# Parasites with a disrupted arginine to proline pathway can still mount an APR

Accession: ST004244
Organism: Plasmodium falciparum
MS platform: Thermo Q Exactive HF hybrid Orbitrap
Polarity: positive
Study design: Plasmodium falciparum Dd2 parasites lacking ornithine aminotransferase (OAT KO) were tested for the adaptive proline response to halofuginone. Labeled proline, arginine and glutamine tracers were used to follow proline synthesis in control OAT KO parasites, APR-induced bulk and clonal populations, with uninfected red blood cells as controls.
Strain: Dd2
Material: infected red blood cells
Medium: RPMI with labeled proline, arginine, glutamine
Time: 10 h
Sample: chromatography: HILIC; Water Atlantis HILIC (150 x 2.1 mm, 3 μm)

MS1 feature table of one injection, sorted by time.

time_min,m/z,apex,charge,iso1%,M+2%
2.58,100.075,2.7e6,-,-,-
2.59,74.096,7.9e5,-,-,-
2.60,186.221,2.7e6,-,-,-
2.60,125.090,1.4e6,-,-,-
2.61,171.149,3.2e6,1,12,-
2.61,196.169,2.6e6,-,-,-
2.61,158.027,1.0e6,-,-,-
2.61,118.065,4.4e5,-,-,-
2.63,195.087,1.7e6,-,-,-
2.63,172.133,9.6e5,-,-,-
2.64,153.077,5.3e5,-,-,-
2.64,102.091,3.6e5,-,-,-
2.64,100.075,2.8e6,-,-,-
2.64,141.000,4.0e5,-,-,-
2.65,74.096,8.8e5,-,-,-
2.65,118.065,4.0e5,-,-,-
2.66,614.180,1.7e6,1,38,-
2.66,667.183,1.3e6,1,36,-
2.66,699.205,4.9e5,-,-,-
2.67,196.169,3.0e6,1,13,-
2.67,102.128,1.8e6,-,-,-
2.67,698.212,7.8e5,-,-,-
2.67,74.352,5.9e5,-,-,-
2.67,667.139,4.7e5,-,-,-
2.67,653.141,4.0e5,-,-,-
2.67,100.075,2.5e6,-,-,-
2.68,158.027,1.0e6,-,-,-
2.68,118.065,4.4e5,-,-,-
2.68,195.087,1.7e6,-,-,-
2.68,201.232,5.2e5,-,-,-
2.69,632.170,4.1e5,-,-,-
2.69,100.075,2.8e6,-,-,-
2.69,654.148,1.3e6,-,-,-
2.69,158.027,8.7e5,-,-,-
2.70,74.096,8.6e5,-,-,-
2.71,74.352,5.4e5,-,-,-
2.71,118.065,4.5e5,-,-,-
2.71,618.181,2.0e6,-,-,-
2.72,186.221,3.1e6,-,-,-
2.72,697.209,1.7e6,-,-,-
2.72,653.155,1.6e6,-,-,-
2.72,651.144,1.5e6,-,-,-
2.72,674.133,6.0e5,-,-,-
2.73,158.027,9.5e5,-,-,-
2.73,100.075,2.8e6,-,-,-
2.74,179.128,4.5e5,-,-,-
2.75,171.149,9.9e5,-,-,-
2.75,361.138,3.9e5,-,-,-
2.75,655.152,5.0e5,-,-,-
2.76,195.087,1.9e6,-,-,-
2.76,74.096,8.4e5,-,-,-
2.76,153.077,6.2e5,-,-,-
2.77,100.075,2.7e6,-,-,-
2.77,141.000,3.9e5,-,-,-
2.77,193.143,3.8e5,-,-,-
2.78,195.088,1.8e6,-,-,-
2.78,251.185,1.0e6,1,16,-
2.79,100.075,2.9e6,-,-,-
2.79,250.987,9.6e5,-,-,-
2.79,171.149,6.9e5,-,-,-
2.79,172.133,4.2e5,-,-,-
2.80,197.173,4.4e5,1,9,-
2.80,158.027,9.5e5,-,-,-
2.81,153.077,6.5e5,-,-,-
2.82,195.087,1.7e6,-,-,-
2.82,179.128,8.9e5,-,-,-
2.82,100.075,3.0e6,-,-,-
2.82,74.096,8.1e5,-,-,-
2.83,158.027,8.2e5,-,-,-
2.84,250.987,1.3e6,-,-,-
2.84,179.128,9.6e5,1,10,-
2.84,74.096,7.1e5,-,-,-
2.85,158.027,8.4e5,-,-,-
2.86,250.987,1.4e6,-,-,-
2.87,118.065,4.4e5,-,-,-
2.89,713.065,4.0e5,-,-,-
2.89,711.068,3.5e5,1,8,-
2.90,153.077,5.4e5,-,-,-
2.90,446.053,3.6e5,-,-,-
2.91,100.075,3.0e6,-,-,-
2.91,193.143,9.0e5,1,10,-
2.91,197.173,4.2e5,-,-,-
2.91,100.075,3.0e6,-,-,-
2.91,102.128,1.2e6,-,-,-
2.91,118.065,4.6e5,-,-,-
2.91,171.149,3.9e5,-,-,-
2.92,158.027,1.1e6,-,-,-
2.93,250.987,2.0e6,-,-,-
2.93,195.087,1.7e6,-,-,-
2.93,74.096,6.7e5,-,-,-
2.93,153.077,5.8e5,-,-,-
2.94,355.062,3.1e6,1,20,-
2.94,142.122,4.4e5,-,-,-
2.94,74.096,6.7e5,-,-,-
2.95,102.128,1.3e6,-,-,-
2.95,309.226,5.2e5,-,-,-
2.95,118.065,4.1e5,-,-,-
2.97,100.075,2.9e6,-,-,-
2.97,142.122,4.3e5,1,11,-
2.97,195.087,1.8e6,-,-,-
2.97,338.049,5.3e5,-,-,-
2.97,340.046,4.3e5,-,-,-
2.97,171.149,3.5e5,-,-,-
2.98,74.096,6.3e5,-,-,-
2.98,158.027,1.1e6,-,-,-
2.98,141.000,4.1e5,-,-,-
2.99,250.987,2.3e6,1,2,-
3.00,267.097,1.3e6,-,-,-
3.00,74.060,5.1e5,-,-,-
3.00,118.065,4.4e5,-,-,-
3.01,74.096,6.5e5,-,-,-
3.01,142.122,3.7e5,-,-,-
3.02,100.075,3.0e6,-,-,-
3.02,74.060,6.3e5,-,-,-
3.02,250.987,2.6e6,-,-,-
3.02,267.097,1.7e6,-,-,-
3.02,265.003,8.4e5,-,-,-
3.02,630.190,6.2e5,-,-,-
3.02,153.077,6.1e5,-,-,-
3.03,165.112,7.5e5,-,-,-
3.03,120.044,6.7e5,-,-,-
3.03,683.193,4.1e5,1,40,-
3.04,195.087,1.9e6,-,-,-
3.04,102.128,1.2e6,-,-,-
3.04,74.096,6.6e5,-,-,-
3.04,197.173,3.9e5,-,-,-
3.05,100.075,2.9e6,-,-,-
3.06,267.097,1.7e6,-,-,-
3.06,165.112,8.0e5,-,-,-
3.06,120.044,7.6e5,1,7,-
3.08,118.065,4.4e5,-,-,-
3.09,100.075,3.0e6,-,-,-
3.09,250.987,2.1e6,-,-,-
3.09,195.087,1.8e6,-,-,-
3.09,192.051,7.2e5,-,-,-
3.09,347.123,3.8e5,1,19,-
3.10,153.077,6.1e5,-,-,-
3.10,74.096,5.9e5,-,-,-
3.10,74.060,5.0e5,-,-,-
3.11,118.065,4.6e5,-,-,-
3.12,192.051,7.7e5,1,7,-
3.12,74.096,6.4e5,-,-,-
3.12,197.173,3.9e5,-,-,-
3.14,165.112,8.6e5,1,9,-
3.15,100.075,3.0e6,-,-,-
3.15,674.132,5.6e5,1,41,30
3.15,685.173,3.6e5,1,33,-
3.16,697.209,1.2e6,1,40,33
3.16,74.352,6.0e5,-,-,-
3.18,102.128,8.4e5,-,-,-
3.21,74.352,1.3e6,-,-,-
3.22,100.075,2.7e6,-,-,-
3.23,125.090,1.3e6,-,-,-
3.23,158.027,1.0e6,-,-,-
3.25,667.183,3.0e6,1,37,-
3.25,195.088,9.6e5,-,-,-
3.25,650.156,7.0e5,-,-,-
3.25,657.202,6.9e5,1,48,-
3.25,154.042,5.7e5,-,-,-
3.25,74.463,5.1e5,-,-,-
3.25,74.574,4.3e5,-,-,-
3.25,154.044,4.1e5,2,12,-
3.25,74.574,4.0e5,-,-,-
3.25,167.293,3.9e5,2,25,-
3.25,649.149,3.6e5,-,-,-
3.26,196.169,2.5e6,-,-,-
3.26,125.090,1.3e6,-,-,-
3.27,74.352,1.4e6,-,-,-
3.27,195.087,1.0e6,-,-,-
3.29,100.075,2.2e6,-,-,-
3.30,158.027,9.6e5,-,-,-
3.30,102.128,6.3e5,-,-,-
3.30,616.204,4.1e5,1,41,-
3.31,653.141,1.5e6,-,-,-
3.32,74.352,1.3e6,-,-,-
3.32,616.145,4.7e5,-,-,-
3.32,616.151,4.6e5,-,-,-
3.33,186.221,2.9e6,-,-,-
3.33,74.463,4.9e5,-,-,-
3.33,102.128,5.9e5,-,-,-
3.33,669.152,3.6e5,-,-,-
3.33,158.027,9.1e5,-,-,-
3.35,125.090,1.5e6,-,-,-
3.36,74.352,1.1e6,-,-,-
3.36,158.027,9.3e5,-,-,-
3.36,141.000,3.5e5,-,-,-
3.38,74.352,1.3e6,-,-,-
3.38,102.128,6.0e5,-,-,-
3.38,632.170,5.9e5,1,49,-
3.39,74.096,3.9e5,-,-,-
3.41,100.075,2.7e6,-,-,-
3.42,125.090,1.5e6,-,-,-
3.42,667.139,8.8e5,-,-,-
3.42,74.096,4.1e5,-,-,-
3.42,698.212,3.7e5,-,-,-
3.43,158.027,1.0e6,-,-,-
3.44,216.085,6.4e5,-,-,-
3.44,141.000,3.4e5,1,8,-
3.45,102.128,6.6e5,-,-,-
3.45,187.225,5.1e5,-,-,-
3.46,666.132,6.9e5,-,-,-
3.46,100.075,2.8e6,-,-,-
3.46,125.090,1.4e6,-,-,-
3.48,195.088,1.3e6,-,-,-
3.48,74.464,4.0e5,-,-,-
3.49,74.352,1.0e6,-,-,-
3.49,195.088,1.4e6,-,-,-
3.50,141.000,3.8e5,-,-,-
3.50,125.090,1.1e6,-,-,-
3.51,102.128,8.1e5,-,-,-
3.52,100.075,2.8e6,-,-,-
3.53,153.077,4.8e5,-,-,-
3.53,100.075,2.6e6,-,-,-
3.53,158.027,1.0e6,-,-,-
3.53,102.128,8.5e5,-,-,-
3.54,195.087,1.6e6,-,-,-
3.54,74.352,5.9e5,-,-,-
3.55,74.352,9.1e5,-,-,-
3.55,674.133,4.9e5,1,44,-
3.56,125.090,6.8e5,-,-,-
3.56,250.987,4.8e5,-,-,-
3.56,102.128,8.2e5,-,-,-
3.57,74.096,4.8e5,-,-,-
3.59,158.027,9.2e5,-,-,-
3.59,100.075,2.7e6,-,-,-
3.59,141.000,3.9e5,-,-,-
3.60,197.173,4.3e5,-,-,-
3.60,102.128,8.8e5,-,-,-
3.61,196.169,2.9e6,-,-,-
3.61,153.077,5.0e5,-,-,-
3.62,158.027,8.3e5,-,-,-
3.62,195.087,1.5e6,-,-,-
3.62,102.128,8.4e5,-,-,-
3.63,74.096,4.4e5,-,-,-
3.64,158.027,9.0e5,-,-,-
3.65,125.090,8.8e5,1,4,-
3.65,250.987,8.2e5,-,-,-
3.66,195.087,1.4e6,-,-,-
3.67,100.075,2.7e6,-,-,-
3.67,227.175,8.4e5,1,14,-
3.67,118.065,5.5e5,-,-,-
3.69,250.987,9.7e5,-,-,-
3.70,195.087,1.4e6,-,-,-
3.70,187.225,9.3e5,-,-,-
3.71,102.128,8.9e5,-,-,-
3.71,196.169,2.4e6,-,-,-
3.73,158.027,1.1e6,-,-,-
3.73,102.128,7.4e5,-,-,-
3.73,74.096,4.0e5,-,-,-
3.75,250.987,1.3e6,1,3,-
3.76,195.087,1.4e6,-,-,-
3.76,102.128,7.9e5,-,-,-
3.77,100.075,2.7e6,-,-,-
3.77,187.225,1.1e6,-,-,-
3.78,195.087,1.4e6,-,-,-
3.79,100.075,2.8e6,-,-,-
3.79,153.077,4.8e5,-,-,-
3.80,141.000,4.1e5,-,-,-
3.83,102.128,7.3e5,-,-,-
3.83,673.694,6.9e5,2,86,-
3.83,74.096,4.2e5,-,-,-
3.84,250.987,1.5e6,-,-,-
3.84,100.075,2.9e6,-,-,-
3.84,196.169,2.7e6,-,-,-
3.84,125.090,1.6e6,1,2,-
3.84,195.087,1.5e6,-,-,-
3.85,250.987,1.3e6,-,-,-
3.86,118.065,4.8e5,-,-,-
3.88,195.087,1.5e6,-,-,-
3.88,721.149,7.9e5,-,-,-
3.88,115.095,7.5e5,-,-,-
3.88,723.146,4.6e5,-,-,-
3.88,669.150,4.9e5,-,-,-
3.88,74.096,3.7e5,-,-,-
3.89,141.000,4.0e5,-,-,-
3.89,674.695,3.7e5,2,68,-
3.90,187.225,1.2e6,-,-,-
3.91,100.075,2.9e6,-,-,-
3.91,314.087,3.6e5,-,-,-
3.91,670.143,3.6e5,1,39,-
3.91,668.147,1.3e6,-,-,-
3.92,195.087,1.4e6,-,-,-
3.92,250.987,1.4e6,-,-,-
3.92,102.128,6.8e5,-,-,-
3.93,118.065,4.6e5,-,-,-
3.94,211.189,3.9e5,1,11,-
3.94,632.170,1.5e6,1,39,9
3.94,685.173,1.3e6,1,38,25
3.94,102.128,7.7e5,-,-,-
3.94,151.096,5.9e5,-,-,-
3.94,195.087,1.5e6,-,-,-
3.94,153.077,5.3e5,-,-,-
3.95,100.075,2.7e6,-,-,-
3.96,151.096,1.0e6,-,-,-
3.97,74.096,3.8e5,-,-,-
3.97,250.987,1.4e6,-,-,-
3.97,211.189,3.6e5,-,-,-
3.97,195.087,1.5e6,-,-,-
3.97,118.065,4.3e5,-,-,-
3.98,692.227,1.2e6,1,40,-
3.98,719.134,7.7e5,1,38,55
3.98,745.231,7.6e5,1,51,32
3.98,151.096,1.3e6,-,-,-
3.99,158.027,9.6e5,-,-,-
4.00,250.987,1.4e6,-,-,-
4.00,118.065,4.5e5,-,-,-
4.01,666.131,1.2e6,-,-,-
4.01,123.055,3.2e6,-,-,-
4.02,158.027,1.0e6,-,-,-
4.03,187.225,1.6e6,-,-,-
4.03,151.096,1.6e6,-,-,-
4.03,195.087,1.4e6,-,-,-
4.04,250.987,1.4e6,-,-,-
4.05,118.065,4.3e5,-,-,-
4.06,196.169,2.5e6,-,-,-
4.06,153.077,4.4e5,1,11,-
4.06,100.075,2.7e6,-,-,-
4.06,151.096,1.8e6,-,-,-
4.06,250.987,1.5e6,-,-,-
4.07,118.065,4.3e5,-,-,-
4.08,250.987,1.5e6,-,-,-
4.09,158.027,1.1e6,-,-,-
4.10,141.000,4.0e5,-,-,-
4.10,118.065,4.3e5,-,-,-
4.11,187.225,1.7e6,-,-,-
4.11,666.688,3.7e5,-,-,-
4.12,195.088,1.2e6,-,-,-
4.12,74.096,3.5e5,-,-,-
4.12,187.225,1.8e6,-,-,-
4.13,118.065,4.6e5,-,-,-
4.14,279.093,1.1e6,-,-,-
4.14,265.003,6.4e5,-,-,-
4.14,100.076,2.3e6,-,-,-
4.14,194.067,3.7e5,-,-,-
4.15,250.987,1.4e6,-,-,-
4.16,139.050,8.2e5,-,-,-
4.16,130.159,4.1e5,-,-,-
4.18,121.040,8.2e5,-,-,-
4.19,158.027,1.1e6,-,-,-
4.19,141.000,4.5e5,-,-,-
4.19,130.159,4.3e5,-,-,-
4.21,100.075,2.5e6,-,-,-
4.21,279.093,1.0e6,-,-,-
4.21,664.196,6.1e5,1,45,8
4.21,118.065,4.2e5,-,-,-
4.22,100.075,2.6e6,-,-,-
4.22,114.091,1.1e6,-,-,-
4.22,197.173,3.5e5,-,-,-
4.22,139.050,2.4e6,-,-,-
4.22,130.159,5.1e5,-,-,-
4.25,121.040,1.6e6,-,-,-
4.25,250.987,1.3e6,-,-,-
4.25,130.159,5.3e5,-,-,-
4.25,673.154,4.1e5,-,-,-
4.25,100.075,2.6e6,-,-,-
4.25,139.050,2.4e6,1,6,-
4.25,672.161,5.3e5,-,-,-
4.25,172.133,3.4e5,-,-,-
4.26,118.065,4.5e5,-,-,-
4.26,618.154,2.9e6,1,35,7
4.26,187.225,2.8e6,1,6,-
4.26,654.131,2.0e6,1,36,30
4.26,671.158,1.3e6,-,-,-
4.27,177.043,5.4e5,-,-,-
4.27,130.159,6.3e5,-,-,-
4.27,118.065,4.6e5,-,-,-
4.29,100.075,2.4e6,-,-,-
4.29,700.136,8.1e5,1,37,29
4.30,187.225,3.0e6,-,-,-
4.30,717.163,1.4e6,1,39,30
4.30,664.160,2.3e6,1,39,8
4.31,141.000,4.7e5,-,-,-
4.32,250.987,1.3e6,-,-,-
4.34,114.091,7.9e5,-,-,-
4.35,100.075,2.6e6,-,-,-
4.35,196.169,2.5e6,-,-,-
4.35,130.159,8.8e5,-,-,-
4.35,158.027,1.3e6,-,-,-
4.35,141.000,4.9e5,-,-,-
4.36,195.122,2.8e6,1,9,-
4.36,250.987,1.2e6,-,-,-
4.37,130.159,1.1e6,-,-,-
4.37,177.043,6.3e5,-,-,-
4.37,100.076,2.6e6,-,-,-
4.38,703.183,2.2e6,1,41,31
4.38,118.065,6.2e5,-,-,-
4.38,686.156,5.7e5,-,-,-
4.40,158.027,1.5e6,-,-,-
4.40,141.000,5.2e5,-,-,-
4.40,684.141,4.1e5,-,-,-
4.40,648.165,5.5e5,1,40,-
4.41,100.075,2.4e6,-,-,-
4.42,250.987,1.1e6,-,-,-
4.43,195.122,2.9e6,-,-,-
4.44,141.000,5.3e5,-,-,-
4.44,118.065,6.3e5,-,-,-
4.46,298.096,2.7e6,1,11,-
4.46,100.075,2.3e6,-,-,-
4.46,314.091,1.7e6,1,13,-
4.46,114.091,5.1e5,-,-,-
